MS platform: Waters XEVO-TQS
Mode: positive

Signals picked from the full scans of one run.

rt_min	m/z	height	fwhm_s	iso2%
3.25	128.942	3.7e6	35	-
3.25	150.395	3.5e6	33	-
3.25	178.892	3.2e6	16	-
3.28	73.547	6.3e6	51	-
3.28	148.859	5.6e6	71	-
3.28	148.730	5.6e6	67	-
3.28	148.987	5.3e6	102	-
3.28	82.897	4.3e6	33	-
3.28	103.775	4.3e6	24	-
3.28	82.705	4.2e6	18	-
3.28	135.795	4.2e6	16	-
3.28	220.643	4.0e6	18	-
3.28	148.538	3.6e6	41	-
3.28	182.158	3.3e6	27	-
3.31	148.923	7.5e6	22	-
3.31	149.179	6.5e6	51	-
3.31	149.307	5.3e6	41	-
3.31	149.051	5.1e6	57	-
3.31	149.243	5.1e6	47	-
3.31	148.666	5.0e6	55	-
3.31	149.115	4.8e6	61	-
3.31	217.057	4.4e6	45	-
3.31	170.631	3.2e6	29	-
3.35	401.272	1.2e7	8	-
3.35	401.208	1.2e7	14	-
3.35	401.080	9.8e6	10	-
3.35	401.144	9.1e6	16	-
3.35	400.952	7.5e6	16	-
3.35	400.759	7.3e6	12	-
3.35	400.888	7.1e6	8	-
3.35	148.794	5.2e6	57	-
3.35	194.901	4.2e6	116	-
3.35	143.031	3.8e6	27	-
3.35	142.903	3.7e6	31	-
3.35	142.967	3.5e6	18	-
3.38	136.179	5.1e6	45	-
3.38	117.928	4.2e6	41	-
3.38	114.277	4.2e6	84	-
3.38	195.349	4.1e6	90	-
3.38	100.445	3.1e6	14	-
3.42	113.189	6.0e6	27	-
3.42	114.213	4.5e6	61	-
3.42	148.602	3.9e6	43	-
3.42	112.804	3.5e6	12	-
3.45	113.253	4.1e6	22	-
3.45	328.344	3.7e6	24	-
3.45	328.152	3.6e6	16	-
3.45	293.384	3.5e6	18	-
3.45	162.691	2.4e6	16	-
3.48	161.026	5.2e6	88	-
3.48	199.255	3.7e6	22	-
3.48	235.179	3.6e6	14	-
3.48	177.291	3.6e6	47	-
3.48	328.280	3.5e6	18	-
3.48	329.945	2.6e6	12	-
3.52	327.256	7.5e6	10	-
3.52	220.835	5.5e6	122	-
3.52	221.219	5.3e6	39	-
3.52	199.127	4.5e6	27	-
3.52	226.726	4.1e6	88	-
3.52	280.514	3.6e6	31	-
3.52	199.063	3.5e6	53	-
3.52	217.249	3.5e6	43	-
3.52	327.768	3.5e6	35	-
3.52	327.640	3.3e6	24	-
3.52	221.347	3.3e6	53	-
3.52	295.881	3.3e6	29	-
3.52	357.349	2.9e6	16	-
3.52	179.084	2.8e6	18	-
3.52	176.715	2.8e6	35	-
3.55	130.864	1.5e7	10	-
3.55	130.736	1.5e7	12	-
3.55	130.800	1.4e7	10	-
3.55	130.672	1.2e7	10	-
3.55	130.928	1.2e7	18	-
3.55	130.992	1.2e7	18	-
3.55	130.608	1.1e7	6	-
3.55	327.192	7.9e6	16	-
3.55	110.627	7.0e6	8	-
3.55	327.064	6.9e6	12	-
3.55	130.543	6.4e6	16	-
3.55	401.016	6.4e6	6	-
3.55	110.691	6.4e6	29	-
3.55	326.679	6.3e6	18	-
3.55	326.871	6.1e6	12	-
3.55	327.128	6.0e6	10	-
3.55	326.743	5.2e6	10	-
3.55	326.807	5.0e6	12	-
3.55	327.384	5.0e6	12	-
3.55	326.936	4.8e6	12	-
3.55	161.282	4.4e6	65	-
3.55	222.436	4.3e6	29	-
3.55	327.448	4.0e6	20	-
3.55	296.073	3.9e6	43	-
3.55	135.795	3.9e6	27	-
3.55	238.829	3.1e6	27	-
3.59	327.320	7.4e6	12	-
3.59	326.615	5.0e6	12	-
3.59	224.229	4.4e6	24	-
3.59	295.945	4.1e6	22	-
3.59	216.929	4.0e6	51	-
3.59	199.191	3.9e6	35	-
3.59	327.576	3.8e6	18	-
3.59	224.293	3.4e6	33	-
3.62	293.000	5.3e6	47	-
3.62	176.971	4.2e6	49	-
3.62	506.336	4.2e6	27	-
3.62	222.756	3.5e6	35	-
3.62	162.819	2.7e6	24	-
3.65	88.405	5.5e6	75	-
3.65	110.883	4.1e6	35	-
3.65	176.907	3.6e6	61	-
3.65	129.007	3.5e6	71	-
3.65	292.680	3.3e6	29	-
3.65	113.701	3.1e6	51	-
3.65	176.587	3.1e6	16	-
3.65	296.201	3.0e6	31	-
3.69	216.737	3.4e6	14	-
3.69	102.110	3.0e6	27	-
3.69	296.009	2.6e6	31	-
3.72	238.765	3.8e6	10	-
3.72	328.088	3.5e6	37	-
3.72	161.346	3.3e6	20	-
3.72	223.717	3.2e6	16	-
3.72	283.011	2.6e6	35	-
3.72	121.770	2.6e6	12	-
3.76	111.844	4.7e6	24	-
3.76	222.692	3.5e6	53	-
3.76	222.564	3.4e6	31	-
3.76	194.261	3.4e6	33	-
3.76	128.622	3.2e6	18	-
3.79	138.997	4.3e6	41	-
3.79	220.515	3.9e6	12	-
3.79	149.563	3.7e6	47	-
3.79	117.864	3.7e6	37	-
3.79	292.872	3.6e6	59	-
3.79	193.876	3.4e6	35	-
3.79	118.248	3.3e6	33	-
3.82	222.884	5.1e6	65	-
3.82	220.771	4.9e6	128	-
3.82	112.228	4.4e6	10	-
3.82	147.386	4.1e6	45	-
3.82	220.643	3.9e6	35	-
3.82	239.277	3.7e6	20	-
3.82	327.960	3.5e6	43	-
3.82	113.253	3.3e6	20	-
3.82	194.389	3.2e6	16	-
3.82	176.779	3.1e6	45	-
3.82	195.413	3.0e6	16	-
3.82	141.046	2.9e6	27	-
3.86	423.169	9.2e6	14	-
3.86	220.707	6.0e6	51	-
3.86	216.865	4.0e6	37	-
3.86	193.748	3.4e6	18	-
3.86	239.341	3.3e6	37	-
3.86	56.191	2.5e6	16	-
3.89	112.036	4.6e6	14	-
3.89	239.149	3.6e6	35	-
3.89	222.628	3.4e6	45	-
3.89	217.313	3.3e6	18	-
3.89	170.695	3.3e6	18	-
3.93	223.204	3.4e6	55	-
3.93	135.667	3.2e6	16	-
3.93	238.829	2.7e6	16	-
3.93	139.189	2.5e6	14	-
3.96	220.899	4.6e6	112	-
3.96	222.820	3.7e6	27	-
3.99	181.582	1.1e8	24	-
3.99	183.567	7.6e7	20	-
3.99	183.631	4.7e7	20	-
3.99	183.695	2.2e7	20	-
3.99	184.271	1.8e7	8	-
3.99	184.079	1.4e7	8	-
3.99	184.207	1.4e7	20	-
3.99	184.143	1.4e7	18	-
3.99	184.463	1.4e7	18	-
3.99	184.399	1.4e7	10	-
3.99	183.951	1.3e7	18	-
3.99	184.335	1.3e7	20	-
3.99	183.759	1.2e7	20	-
3.99	184.015	1.2e7	20	-
3.99	183.887	1.1e7	18	-
3.99	183.823	1.1e7	20	-
3.99	184.527	1.0e7	10	-
3.99	111.267	5.5e6	27	-
3.99	140.982	2.3e6	22	-
4.03	278.465	4.2e6	63	-
4.03	118.312	2.9e6	31	-
4.06	103.711	4.0e6	14	-
4.06	194.645	3.0e6	18	-
4.10	131.184	1.1e7	12	-
4.10	131.312	1.0e7	12	-
4.10	131.248	9.8e6	12	-
4.10	131.056	9.6e6	12	-
4.10	131.120	8.8e6	14	-
4.10	130.992	8.4e6	12	-
4.10	130.800	6.9e6	12	-
4.10	128.174	6.5e6	29	-
4.10	130.608	5.3e6	12	-
4.10	117.800	4.5e6	49	-
4.10	193.876	3.3e6	12	-
4.10	82.833	3.1e6	16	-
4.10	140.854	3.1e6	16	-
4.10	101.085	2.9e6	20	-
4.10	387.122	2.7e6	10	-
4.10	83.025	2.6e6	27	-
4.10	199.319	2.1e6	12	-
4.13	138.933	3.0e6	22	-
4.13	101.917	2.7e6	18	-
4.13	118.056	2.6e6	16	-
4.13	138.676	2.4e6	12	-
4.16	112.997	4.8e6	24	-
4.16	149.243	3.9e6	12	-
4.16	178.956	3.6e6	31	-
4.16	112.932	3.6e6	47	-
4.16	223.781	2.8e6	29	-
4.16	112.740	2.7e6	18	-
4.16	176.715	2.5e6	16	-
4.20	445.449	9.9e6	12	-
4.20	221.283	5.0e6	20	-
4.20	296.201	2.9e6	20	-
4.20	101.213	2.9e6	24	-
4.20	121.770	2.8e6	16	-
4.20	234.346	2.6e6	31	-
4.20	133.938	2.3e6	14	-
4.23	445.513	8.3e6	12	-
4.23	193.941	3.8e6	49	-
4.23	128.622	3.7e6	31	-
4.23	113.701	3.3e6	18	-
4.23	100.829	3.2e6	33	-
4.23	223.268	2.8e6	12	-
4.23	217.313	2.6e6	16	-
4.23	145.785	2.5e6	22	-
4.23	292.615	2.5e6	12	-
4.27	221.668	4.0e6	8	-
4.27	100.957	3.1e6	20	-
4.27	280.514	2.9e6	14	-
4.27	194.581	2.8e6	16	-
4.27	179.020	2.7e6	18	-
4.30	113.829	4.1e6	102	-
4.30	139.253	2.6e6	14	-
4.30	149.307	2.5e6	16	-
4.33	118.248	4.7e6	24	-
4.33	148.794	4.5e6	31	-
4.33	113.637	4.0e6	45	-
4.33	222.948	3.7e6	69	-
4.33	148.666	3.4e6	16	-
4.33	121.898	3.1e6	20	-
4.33	220.579	3.1e6	10	-
4.33	199.384	2.4e6	10	-
4.37	129.071	4.8e6	96	-
4.37	148.730	4.0e6	39	-
4.37	128.750	3.7e6	80	-
4.40	87.124	5.5e6	22	-
4.40	135.987	5.4e6	22	-
4.40	87.060	5.2e6	20	-
4.40	161.346	3.5e6	16	-
4.40	195.285	3.5e6	14	-
4.40	129.199	3.3e6	31	-
4.40	113.317	3.0e6	35	-
4.40	178.572	2.8e6	39	-
4.40	217.121	2.6e6	12	-
4.44	194.197	4.5e6	88	-
4.44	136.243	4.1e6	73	-
4.44	194.325	4.0e6	39	-
4.44	193.812	3.9e6	16	-
4.44	149.179	3.8e6	35	-
4.44	328.024	3.7e6	12	-
4.44	138.869	3.4e6	10	-
4.44	327.512	3.2e6	20	-
4.44	227.495	2.9e6	12	-
4.44	163.011	2.7e6	10	-
4.47	148.859	4.3e6	20	-
4.47	135.731	4.3e6	71	-
4.47	136.307	4.2e6	51	-
4.47	122.090	3.6e6	35	-
4.47	267.131	3.0e6	14	-
4.50	135.923	5.3e6	29	-
4.50	195.157	4.6e6	39	-
4.50	135.667	4.5e6	20	-
4.50	135.795	4.4e6	33	-
4.50	327.768	3.6e6	22	-
4.50	162.947	3.3e6	12	-
4.54	145.465	3.8e6	16	-
4.54	179.084	3.4e6	49	-
4.57	276.992	5.0e6	18	-
4.57	327.640	4.2e6	16	-
4.57	149.115	3.9e6	27	-
4.57	220.643	3.2e6	14	-
4.61	178.508	3.8e6	69	-
4.61	267.067	3.6e6	18	-
4.61	193.876	3.5e6	22	-
4.61	118.056	3.2e6	20	-
4.61	359.078	3.2e6	16	-
4.64	68.487	5.1e6	16	-
4.64	128.878	4.6e6	65	-
4.64	72.650	4.2e6	12	-
4.64	177.099	3.7e6	16	-
4.64	163.203	3.5e6	16	-
4.64	128.814	3.5e6	29	-
4.67	178.444	6.3e6	27	-
4.67	73.035	5.7e6	14	-
4.67	222.372	5.1e6	27	-
4.67	293.320	5.1e6	106	-
4.67	113.957	5.0e6	55	-
4.67	336.796	4.8e6	20	-
4.67	73.163	4.6e6	18	-
4.67	72.778	4.6e6	20	-
4.67	328.088	4.5e6	20	-
4.67	128.942	3.5e6	67	-
4.71	160.898	8.0e6	24	-
4.71	221.988	6.1e6	57	-
4.71	73.099	5.3e6	24	-
4.71	227.367	5.0e6	118	-
4.71	337.052	4.7e6	16	-
4.71	73.227	4.7e6	18	-
4.71	72.970	4.6e6	18	-
4.71	276.864	4.6e6	14	-
4.71	194.133	4.5e6	61	-
4.71	328.216	4.5e6	16	-
4.71	170.631	4.1e6	41	-
4.71	223.012	3.8e6	41	-
4.71	216.737	3.5e6	22	-
4.74	234.090	1.0e7	69	-
4.74	233.706	9.9e6	65	-
4.74	234.282	7.7e6	49	-
4.74	234.218	7.7e6	63	-
4.74	160.770	6.5e6	22	-
4.74	161.090	6.5e6	22	-
4.74	160.962	6.3e6	35	-
4.74	216.801	6.1e6	18	-
4.74	217.057	5.9e6	37	-
4.74	221.796	5.6e6	139	-
4.74	161.154	5.2e6	22	-
4.74	161.218	4.6e6	35	-
4.74	337.116	4.3e6	29	-
4.74	113.701	3.9e6	18	-
4.74	161.282	3.7e6	10	-
4.78	233.834	1.1e7	51	-
4.78	234.026	1.0e7	67	-
4.78	233.962	9.4e6	71	-
4.78	160.706	6.0e6	39	-
4.78	336.860	5.6e6	29	-
4.78	160.834	5.5e6	51	-
4.78	160.642	5.2e6	35	-
4.78	161.346	4.8e6	16	-
4.78	292.872	4.8e6	51	-
4.81	150.267	6.7e6	39	-
4.81	114.085	6.4e6	37	-
4.81	234.346	5.3e6	22	-
4.81	161.026	5.0e6	22	-
4.81	277.120	4.3e6	20	-
4.81	292.680	3.8e6	47	-
4.84	293.128	5.5e6	61	-
4.84	293.192	5.2e6	43	-
4.84	87.508	5.0e6	41	-
4.84	155.903	4.7e6	8	-
4.84	194.197	4.2e6	14	-
4.88	293.256	5.1e6	55	-
4.91	195.221	4.6e6	39	-
4.91	336.924	4.6e6	33	-
4.98	177.611	7.5e6	47	-
5.01	239.021	9.3e6	29	-
5.01	239.277	8.2e6	29	-
5.01	227.367	7.4e6	14	-
5.05	198.039	8.4e7	8	-
5.05	196.438	8.0e7	6	-
5.05	198.167	7.9e7	8	-
5.05	197.847	7.4e7	8	-
5.05	197.911	7.3e7	8	-
5.05	198.231	7.2e7	8	-
5.05	198.295	6.8e7	8	-
5.05	197.783	6.5e7	8	-
5.05	197.655	6.3e7	8	-
5.05	197.719	6.2e7	8	-
5.05	195.477	6.1e7	6	-
5.05	198.359	5.4e7	8	-
5.05	197.591	5.2e7	8	-
5.05	197.527	5.1e7	8	-
5.05	196.502	4.6e7	8	-
5.05	197.014	3.1e7	8	-
5.05	197.078	2.9e7	8	-
5.05	197.270	2.7e7	12	-
5.05	196.950	2.6e7	10	-
5.05	196.822	2.4e7	10	-
5.05	104.031	1.3e7	35	-
5.05	104.223	1.1e7	35	-
5.05	226.982	9.3e6	27	-
5.05	227.175	7.8e6	51	-
5.05	227.303	6.8e6	41	-
5.05	239.405	5.9e6	29	-
5.08	197.975	7.8e7	8	-
5.08	198.103	7.0e7	8	-
5.08	198.423	2.7e7	8	-
5.08	103.903	1.4e7	29	-
5.08	103.711	1.3e7	35	-
5.08	103.967	1.3e7	31	-
5.08	104.095	1.2e7	37	-
5.08	103.839	1.1e7	37	-
5.08	103.775	1.1e7	41	-
